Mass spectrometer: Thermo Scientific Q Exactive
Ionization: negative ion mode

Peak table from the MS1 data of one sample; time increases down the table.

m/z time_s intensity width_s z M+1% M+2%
363.203 347 1.8e5 2 - - -
418.974 347 1.2e5 2 - - -
241.108 347 1.1e5 2 - - -
305.160 347 1.1e5 2 - - -
331.176 347 9.0e4 2 - - -
277.129 347 8.8e4 3 - - -
346.260 347 7.6e4 4 - - -
275.150 347 6.9e4 2 - - -
165.041 347 5.6e4 9 - - -
166.984 347 4.1e4 3 - - -
265.075 347 2.4e5 2 - - -
459.327 347 2.0e5 2 1 42 -
307.998 347 1.9e5 2 - - -
328.984 347 1.6e5 2 - - -
225.994 347 1.6e5 2 - - -
239.997 347 1.3e5 2 - - -
122.024 347 8.9e4 9 - - -
137.991 348 1.0e5 3 - - -
510.025 348 9.1e4 3 - - -
813.014 348 2.7e5 3 - - -
591.025 348 2.6e5 2 - - -
463.012 348 2.6e5 3 - - -
895.017 348 1.4e5 2 - - -
575.997 348 1.3e5 3 - - -
273.053 348 5.6e4 3 - - -
553.012 349 2.2e5 6 - - -
118.970 349 3.2e5 4 - - -
203.032 349 2.9e5 13 - - -
346.019 349 2.8e5 6 - - -
362.982 349 2.8e5 6 - - -
447.035 349 2.1e5 6 - - -
545.015 349 1.9e5 3 - - -
198.975 349 1.8e5 7 - - -
757.042 350 2.7e5 7 - - -
550.620 350 2.7e5 11 - - -
225.027 350 2.4e5 11 - - -
932.528 351 2.2e5 4 - - -
701.023 351 2.6e5 3 - - -
128.005 351 2.4e5 2 - - -
280.979 351 2.4e5 8 - - -
633.547 351 2.0e5 5 - - -
226.027 351 1.8e5 7 - - -
374.006 351 9.8e4 4 - - -
171.027 351 9.8e4 21 - - -
82.002 351 9.1e4 8 - - -
113.993 351 7.8e4 13 - - -
897.499 352 3.1e5 12 - - -
468.698 352 2.4e5 4 - - -
619.020 352 2.0e5 4 - - -
210.000 352 1.9e5 8 - - -
526.987 352 8.8e4 3 - - -
714.429 352 8.3e4 9 - - -
577.549 352 7.9e4 9 - - -
85.595 352 6.7e4 9 - - -
768.521 352 2.8e5 5 - - -
691.187 352 1.8e5 9 - - -
444.985 352 1.6e5 6 - - -
158.939 352 8.6e4 5 - - -
715.653 352 7.9e4 4 - - -
82.003 353 2.1e5 3 - - -
809.524 353 2.9e5 6 - - -
604.014 353 2.4e5 8 - - -
686.519 354 2.3e5 3 - - -
632.529 354 1.3e5 7 - - -
727.520 354 2.9e5 10 - - -
365.032 354 2.3e5 4 - - -
140.009 354 1.6e5 8 - - -
891.526 355 2.9e5 3 - - -
197.043 355 1.5e5 9 - - -
83.025 356 2.5e5 5 - - -
986.010 356 1.3e5 8 - - -
850.524 356 3.0e5 5 - - -
575.997 356 2.0e5 7 - - -
551.444 356 1.9e5 6 - - -
82.003 356 1.9e5 3 - - -
851.025 356 1.5e5 2 - - -
74.024 356 1.5e5 3 - - -
141.195 356 1.3e5 10 - - -
932.026 357 3.0e5 12 - - -
140.009 357 1.6e5 3 - - -
444.985 357 1.5e5 2 - - -
813.015 357 6.1e4 3 - - -
645.518 357 2.3e5 5 - - -
862.003 357 1.5e5 6 - - -
698.499 357 1.4e5 7 - - -
157.012 358 1.2e5 9 - - -
273.053 358 6.4e4 2 - - -
82.003 358 2.9e5 4 - - -
545.015 358 2.0e5 5 - - -
130.061 358 1.1e5 10 - - -
264.016 358 1.1e5 13 - - -
469.352 359 3.0e5 6 - - -
610.069 359 2.3e5 13 - - -
346.019 359 2.3e5 9 - - -
780.000 359 1.9e5 3 - - -
692.072 359 1.3e5 13 - - -
285.026 359 5.1e4 6 - - -
973.527 359 4.8e4 4 - - -
102.056 359 4.5e4 11 - - -
615.995 360 3.0e5 6 - - -
137.991 360 1.8e5 7 - - -
739.501 360 1.3e5 6 - - -
97.026 360 1.1e5 13 - - -
143.071 360 1.9e5 6 - - -
74.024 360 1.9e5 4 - - -
873.983 360 1.7e5 2 - - -
199.009 360 1.1e5 6 - - -
697.998 361 2.3e5 5 - - -
428.022 361 2.1e5 11 - - -
519.348 361 1.3e5 3 - - -
903.506 361 9.8e4 6 - - -
774.075 361 9.8e4 6 - - -
926.966 361 9.0e4 4 - - -
696.988 361 8.9e4 2 - - -
202.058 361 5.6e4 3 - - -
575.495 361 4.3e4 5 - - -
374.014 361 3.9e4 7 - - -
944.006 361 2.2e5 3 - - -
251.071 361 1.4e5 3 - - -
627.018 361 1.4e5 15 - - -
616.497 361 1.2e5 5 - - -
533.991 361 1.1e5 7 - - -
791.980 361 1.0e5 5 - - -
347.020 361 9.5e4 5 - - -
821.503 361 8.9e4 3 - - -
627.975 361 4.9e4 6 - - -
389.291 362 3.2e5 112 - - -
328.984 362 2.4e5 23 - - -
417.322 362 2.1e5 65 - - -
657.498 362 1.5e5 4 - - -
709.978 362 1.3e5 5 - - -
144.077 362 6.9e4 7 - - -
245.043 362 3.1e5 10 - - -
283.029 362 2.8e5 25 - - -
119.054 362 1.8e5 10 - - -
419.229 362 1.5e5 8 - - -
469.358 362 1.1e5 5 - - -
122.022 362 8.9e4 3 - - -
233.103 362 4.4e4 3 - - -
550.620 362 4.3e4 3 - - -
184.098 362 3.8e4 3 - - -
459.327 363 2.3e5 15 - - -
87.045 363 8.6e4 2 - - -
137.061 363 1.1e5 7 - - -
346.260 363 9.5e4 10 - - -
403.234 363 8.9e4 8 - - -
781.002 363 3.0e4 3 - - -
365.063 364 1.2e5 2 - - -
468.706 364 1.2e5 4 - - -
155.032 364 8.4e4 2 - - -
586.974 364 7.6e4 5 - - -
373.187 364 6.8e4 7 - - -
778.992 364 6.8e4 6 - - -
404.003 364 6.3e4 5 - - -
94.030 364 5.9e4 4 - - -
120.017 365 1.2e5 7 - - -
130.061 365 1.6e5 6 - - -
762.960 365 1.2e5 2 - - -
417.213 365 6.3e4 6 - - -
131.091 365 5.4e4 7 - - -
225.994 366 3.3e5 10 - - -
111.045 366 9.0e4 6 - - -
335.171 366 8.2e4 6 - - -
379.234 366 7.8e4 7 - - -
153.092 366 7.4e4 4 - - -
109.030 366 6.8e4 5 - - -
668.977 366 5.8e4 3 - - -
475.255 366 5.8e4 6 - - -
105.038 366 5.8e4 17 - - -
333.192 366 5.7e4 5 - - -
614.985 366 5.5e4 8 - - -
181.035 366 5.5e4 9 - - -
211.059 366 4.8e4 3 - - -
118.092 366 3.9e4 10 - - -
116.072 366 3.2e5 70 - - -
320.034 366 2.5e5 4 - - -
265.075 366 2.5e5 8 - - -
402.037 366 2.2e5 5 - - -
472.003 366 1.7e5 6 - - -
437.239 366 1.6e5 5 1 35 -
484.040 366 1.4e5 4 - - -
333.155 366 1.4e5 6 - - -
375.203 366 1.4e5 5 - - -
391.197 366 1.3e5 4 - - -
566.043 366 1.0e5 2 - - -
180.957 366 1.0e5 12 - - -
241.108 366 1.0e5 5 - - -
460.330 366 1.0e5 6 - - -
215.051 366 8.9e4 9 - - -
163.024 366 8.4e4 10 - - -
352.213 366 8.1e4 6 - - -
435.223 366 7.7e4 5 - - -
844.963 366 7.6e4 7 - - -
347.171 366 7.5e4 5 - - -
217.108 366 7.5e4 3 - - -
94.972 366 7.2e4 7 - - -
301.166 366 7.2e4 5 - - -
164.072 366 7.1e4 42 - - -
197.049 366 6.8e4 7 - - -
511.275 366 6.7e4 4 - - -
